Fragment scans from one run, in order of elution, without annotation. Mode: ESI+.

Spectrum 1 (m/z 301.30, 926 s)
69.0707 8
75.0234 62
242.2173 11
242.2260 16
242.2326 16
242.2370 11
286.1926 18
286.2117 80
286.2188 100
286.2379 15
287.2124 13
287.2172 21
287.2220 24
287.2292 19

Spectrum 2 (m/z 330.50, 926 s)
75.0258 100
76.0249 4
117.0724 15
242.2304 3
286.2188 22
287.2220 4
328.2675 6

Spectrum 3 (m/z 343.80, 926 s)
69.0707 5
75.0246 100
76.0274 6
117.0724 31
230.2103 8
242.2282 15
243.2347 5
286.2188 82
287.2196 23
288.2173 5
288.2269 6
300.2343 8
328.2573 7
328.2726 6

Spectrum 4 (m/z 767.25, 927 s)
184.0713 24
285.0436 28
336.0489 41
338.0481 100
340.0453 77
342.0381 35
391.0519 45
393.0516 45
444.0536 55
446.0503 58
448.0455 38
497.0552 25
499.0541 34
501.0539 26

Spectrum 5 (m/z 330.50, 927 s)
75.0245 100
76.0248 7
76.0285 5
117.0723 17
242.2305 6
286.2190 26
287.2150 9
287.2221 11
287.2317 4
328.2677 6

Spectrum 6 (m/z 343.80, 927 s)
75.0245 100
76.0223 4
76.0273 8
77.0206 3
117.0708 22
118.0756 4
230.2104 5
242.2305 12
286.2166 83
287.2245 19
288.2103 5
300.2271 4
300.2369 6
328.2651 5

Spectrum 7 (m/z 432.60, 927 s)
69.0706 10
75.0258 23
87.0406 14
89.0577 45
133.0089 18
133.0870 30
149.0429 100
150.0433 17
195.1253 21
239.1472 40
286.2214 32
328.2626 28
360.2295 21
413.3238 17

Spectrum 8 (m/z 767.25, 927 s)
184.0694 65
283.2652 37
285.0485 35
311.2887 47
336.0543 52
338.0509 100
340.0482 71
391.0467 44
393.0408 33
444.0481 34
444.0600 34
446.0477 40
668.6158 77
669.6193 40

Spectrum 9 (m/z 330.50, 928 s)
75.0249 100
76.0264 5
77.0221 3
117.0711 21
242.2330 3
286.2193 20
287.2225 6
328.2629 5

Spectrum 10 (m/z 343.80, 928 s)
71.0829 6
75.0249 100
76.0239 7
77.0184 4
117.0727 30
117.0818 6
230.2043 5
230.2129 6
242.2287 11
286.2217 82
287.2201 20
288.2130 5
300.2323 9
300.2445 8

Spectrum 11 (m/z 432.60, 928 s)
75.0236 24
87.0449 21
89.0594 53
133.0109 19
133.0841 54
149.0433 100
150.0454 19
177.0403 19
195.1158 38
239.1497 67
286.2122 26
328.2654 38
360.2271 18
413.3155 41

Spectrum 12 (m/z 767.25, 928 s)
184.0717 63
283.2632 41
285.0393 33
336.0494 55
338.0486 100
340.0459 89
342.0412 46
391.0553 54
393.0494 41
444.0483 44
446.0479 44
448.0431 35
499.0547 27
668.6158 60

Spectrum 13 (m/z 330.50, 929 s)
75.0246 100
76.0249 5
117.0725 17
242.2287 3
286.2219 15
287.2202 4
328.2632 4

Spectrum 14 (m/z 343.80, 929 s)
75.0258 100
76.0261 6
77.0231 5
117.0740 25
230.2065 7
230.2215 7
242.2265 10
242.2353 7
286.2195 72
286.2458 7
287.2226 18
288.2155 5
300.2325 9
338.3420 5

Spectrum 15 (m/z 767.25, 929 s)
184.0735 37
285.0466 33
336.0471 49
338.0541 100
340.0462 81
342.0441 33
391.0501 51
393.0443 42
444.0489 52
446.0486 73
448.0437 38
497.0597 28
499.0555 39
499.0681 33

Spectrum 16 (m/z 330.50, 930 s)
75.0248 100
76.0263 5
117.0726 16
242.2332 4
286.2196 18
287.2203 5
328.2632 5

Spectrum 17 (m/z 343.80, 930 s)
71.0852 4
75.0260 100
76.0275 6
117.0742 20
118.0775 3
230.2066 7
242.2266 14
286.2196 75
287.2251 17
288.2156 5
300.2325 5
328.2632 4
338.3420 4

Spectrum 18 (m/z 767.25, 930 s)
184.0737 100
285.0515 42
311.2942 40
336.0472 50
338.0541 80
340.0436 70
342.0494 32
391.0529 45
393.0443 41
444.0547 60
446.0544 53
448.0467 35
501.0488 32
668.6132 49

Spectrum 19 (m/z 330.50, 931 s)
75.0259 100
76.0274 4
117.0724 17
242.2283 4
286.2190 19
287.2197 5
328.2651 7

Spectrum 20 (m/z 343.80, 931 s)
74.0419 5
75.0246 100
76.0261 7
77.0231 5
117.0724 32
230.2126 6
242.2305 8
256.2494 4
286.2190 85
286.2381 11
287.2221 20
288.2079 4
288.2222 5
300.2295 12

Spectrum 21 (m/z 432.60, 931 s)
75.0259 20
89.0565 41
133.0139 17
133.0838 31
149.0223 11
149.0447 100
150.0399 11
150.0469 18
195.1234 26
239.1494 28
286.2190 27
328.2651 27
360.2347 23
413.3266 12

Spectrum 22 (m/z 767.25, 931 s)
184.0733 37
285.0437 38
336.0543 53
338.0508 100
340.0455 76
342.0435 26
391.0521 43
393.0434 40
444.0509 44
446.0595 55
448.0547 32
499.0480 33
499.0606 37
501.0478 26

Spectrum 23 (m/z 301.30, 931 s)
75.0246 46
75.0270 42
149.0204 12
242.2237 13
242.2303 20
242.2347 17
256.2672 10
286.1901 10
286.2163 100
286.2211 84
287.2099 14
287.2147 20
287.2243 24
288.2196 10

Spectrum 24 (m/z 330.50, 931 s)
75.0246 100
76.0261 4
117.0723 13
242.2259 4
286.2188 15
287.2243 5
328.2674 5

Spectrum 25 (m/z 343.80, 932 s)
71.0826 5
75.0258 100
76.0224 6
77.0231 5
117.0723 22
230.2102 5
242.2128 3
242.2281 8
286.1996 7
286.2211 61
287.2243 14
288.2220 4
300.2268 5
300.2464 3

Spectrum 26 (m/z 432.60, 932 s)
75.0258 20
89.0591 32
133.0138 18
133.0854 27
149.0428 100
150.0433 13
195.1213 31
239.1492 30
286.2163 28
328.2674 26
338.3385 13
360.2425 17
413.3176 13
413.3291 13

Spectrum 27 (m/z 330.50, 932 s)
75.0260 100
76.0262 5
117.0725 16
242.2304 4
286.2188 18
287.2123 3
287.2219 5
328.2699 6

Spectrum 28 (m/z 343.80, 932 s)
75.0260 100
76.0275 7
77.0232 4
117.0725 22
230.2103 6
242.2304 11
286.2164 78
287.2052 4
287.2243 23
288.2148 4
300.2342 6
328.2597 3
338.3385 4

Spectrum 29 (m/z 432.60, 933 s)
75.0235 14
89.0592 35
133.0123 21
133.0904 29
149.0464 100
150.0434 18
195.1214 28
239.1471 27
286.2235 29
328.2623 29
328.2725 25
338.3385 14
360.2424 19
413.3175 14

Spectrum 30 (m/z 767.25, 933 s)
184.0714 26
285.0507 28
336.0540 48
338.0505 100
340.0478 80
342.0484 27
391.0545 50
393.0486 51
444.0533 47
446.0530 53
448.0422 34
497.0580 40
499.0506 43
501.0472 32

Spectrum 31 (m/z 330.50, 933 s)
75.0257 100
76.0248 6
77.0230 3
117.0723 17
242.2261 4
286.2190 17
287.2221 4
328.2676 5

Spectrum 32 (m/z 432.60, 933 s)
75.0245 12
89.0564 29
133.0122 19
133.0854 28
149.0463 100
150.0416 14
177.1094 11
195.1253 27
239.1472 23
286.2142 28
328.2625 36
338.3336 24
360.2321 18
413.3266 15

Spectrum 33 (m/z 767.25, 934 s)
184.0732 40
285.0461 29
336.0517 48
338.0482 100
340.0481 73
342.0383 29
391.0522 43
393.0463 38
395.0483 22
444.0510 49
446.0536 46
448.0488 35
497.0619 26
499.0545 37

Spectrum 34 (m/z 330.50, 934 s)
75.0247 100
76.0262 5
117.0725 15
242.2329 4
286.2192 19
287.2176 5
328.2679 6

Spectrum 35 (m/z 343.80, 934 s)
69.0696 5
75.0247 100
76.0262 8
77.0220 5
83.0863 6
117.0710 22
230.2128 7
242.2285 13
286.2168 89
287.2247 21
288.2105 5
300.2322 11
328.2653 5
338.3364 11

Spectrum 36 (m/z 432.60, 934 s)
75.0235 14
89.0593 29
133.0140 20
133.0872 23
149.0448 100
149.0552 16
150.0453 17
195.1236 20
239.1474 18
286.2192 26
328.2628 31
338.3390 24
360.2296 16
413.3240 11

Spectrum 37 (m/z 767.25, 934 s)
184.0715 100
336.0519 22
338.0485 42
340.0432 46
343.0044 15
391.0468 20
393.0465 20
444.0571 22
446.0479 25
446.0627 18
448.0490 15
497.0526 17
668.6304 16
758.5731 17

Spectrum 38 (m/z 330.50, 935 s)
75.0259 100
76.0262 5
117.0725 18
242.2287 5
286.2194 22
287.2178 7
287.2345 3
328.2605 5
328.2707 6

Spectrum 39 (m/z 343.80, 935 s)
69.0707 5
71.0851 4
75.0259 100
76.0250 6
77.0220 6
83.0850 6
97.1014 4
117.0710 21
230.2086 6
242.2287 12
286.2170 72
287.2226 19
300.2397 6
338.3419 13

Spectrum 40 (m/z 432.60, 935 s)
75.0247 17
89.0606 32
133.0124 15
133.0840 27
149.0449 100
150.0453 14
195.1237 23
239.1475 17
286.2170 20
328.2682 42
338.3471 31
360.2246 16
360.2407 18
413.3272 15

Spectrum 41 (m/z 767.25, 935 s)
184.0755 52
283.0496 25
285.0418 38
336.0574 55
338.0488 100
340.0486 88
342.0440 31
391.0500 42
393.0469 30
444.0605 33
446.0513 41
448.0524 29
497.0594 22
499.0489 28

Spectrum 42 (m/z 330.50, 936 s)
75.0260 100
76.0250 5
117.0726 14
242.2264 3
242.2308 3
286.2145 15
286.2216 17
287.2152 3
287.2224 5
287.2272 4
328.2628 6
328.2679 6

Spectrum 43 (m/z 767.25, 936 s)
184.0697 36
285.0511 34
336.0520 55
338.0511 100
340.0458 91
342.0412 36
391.0469 49
393.0494 43
395.0486 26
444.0602 49
446.0509 67
448.0461 30
499.0547 32
501.0576 28

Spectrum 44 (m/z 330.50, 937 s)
75.0259 100
76.0262 5
117.0725 20
242.2264 3
286.2169 17
287.2200 5
328.2654 6

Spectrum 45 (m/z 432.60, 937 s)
75.0247 19
89.0593 31
133.0124 27
133.0840 23
149.0431 100
149.0552 17
150.0470 24
195.1216 24
239.1431 17
286.2169 42
328.2679 38
338.3365 18
338.3494 22
360.2324 21

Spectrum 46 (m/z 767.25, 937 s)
184.0735 100
336.0546 24
338.0459 49
340.0510 43
342.0411 20
391.0469 36
393.0550 24
444.0631 35
446.0509 36
448.0431 23
497.0527 18
499.0421 20
499.0547 26
501.0419 22

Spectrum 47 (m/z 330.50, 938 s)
75.0248 100
76.0275 5
117.0741 15
242.2262 4
286.2190 21
287.2198 7
328.2677 6

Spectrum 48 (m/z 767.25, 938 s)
184.0735 89
285.0438 30
336.0543 46
338.0534 100
340.0429 64
342.0461 29
343.0015 28
391.0521 39
393.0462 38
444.0448 44
446.0475 50
448.0486 36
497.0584 24
499.0573 46

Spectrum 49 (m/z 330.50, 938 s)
75.0246 100
76.0261 5
117.0724 18
242.2306 3
286.2191 19
287.2246 6
328.2678 6

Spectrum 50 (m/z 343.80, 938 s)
69.0683 6
71.0851 5
75.0246 100
76.0249 5
77.0207 8
83.0836 5
117.0709 30
230.2127 5
242.2284 9
286.2167 68
287.2223 24
288.2224 5
300.2296 9
338.3364 8

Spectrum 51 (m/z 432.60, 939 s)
75.0259 11
87.0447 12
89.0605 17
133.0155 19
133.0871 14
149.0258 13
149.0447 100
150.0435 14
195.1235 10
239.1495 12
286.2167 27
328.2627 24
338.3364 14
360.2376 14

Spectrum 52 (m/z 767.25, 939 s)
184.0715 48
285.0439 46
336.0544 57
338.0484 100
340.0457 76
342.0410 44
391.0523 56
393.0521 50
395.0457 27
444.0571 48
446.0449 56
448.0460 42
497.0620 33
499.0578 29

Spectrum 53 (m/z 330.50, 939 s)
75.0248 100
76.0263 4
117.0710 16
242.2285 5
286.2167 25
287.2223 6
328.2652 7

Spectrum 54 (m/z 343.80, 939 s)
75.0235 82
75.0260 100
117.0725 26
117.0756 16
242.2263 10
286.2096 32
286.2167 53
286.2382 9
287.2127 9
287.2175 11
287.2223 14
287.2318 8
300.2370 6
338.3415 9

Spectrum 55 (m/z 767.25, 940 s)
184.0715 85
285.0463 45
287.0406 31
336.0518 54
338.0484 100
340.0405 79
342.0462 33
391.0551 39
393.0492 39
444.0540 47
446.0536 59
448.0578 27
499.0545 38
501.0416 31

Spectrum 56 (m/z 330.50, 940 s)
75.0248 100
76.0263 5
117.0696 15
117.0726 17
242.2286 4
242.2330 4
286.2193 17
287.2129 4
287.2200 5
287.2272 3
328.2654 6

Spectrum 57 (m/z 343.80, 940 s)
71.0829 6
75.0248 100
76.0251 9
83.0864 6
117.0711 31
230.2107 5
242.2330 7
286.2169 66
286.2551 6
287.2104 16
287.2248 18
300.2347 10
338.3313 6
338.3494 6

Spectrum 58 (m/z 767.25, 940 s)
184.0717 59
283.0447 27
285.0511 30
336.0546 49
338.0485 100
340.0432 71
342.0464 36
391.0468 45
393.0493 44
444.0542 60
446.0508 59
448.0490 41
497.0620 29
499.0547 35

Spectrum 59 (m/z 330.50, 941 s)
75.0247 100
76.0262 5
117.0740 20
242.2306 4
286.2166 18
287.2150 5
328.2703 6

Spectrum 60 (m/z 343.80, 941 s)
75.0259 100
76.0274 5
77.0219 5
83.0837 5
89.0592 5
117.0740 27
230.2062 7
242.2262 23
286.2143 91
286.2477 5
287.2174 26
288.2223 6
300.2271 10
338.3388 6

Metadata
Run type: blank
Method: in-house method, reversed-phase LC-HRMS
Tags: Network
MassIVE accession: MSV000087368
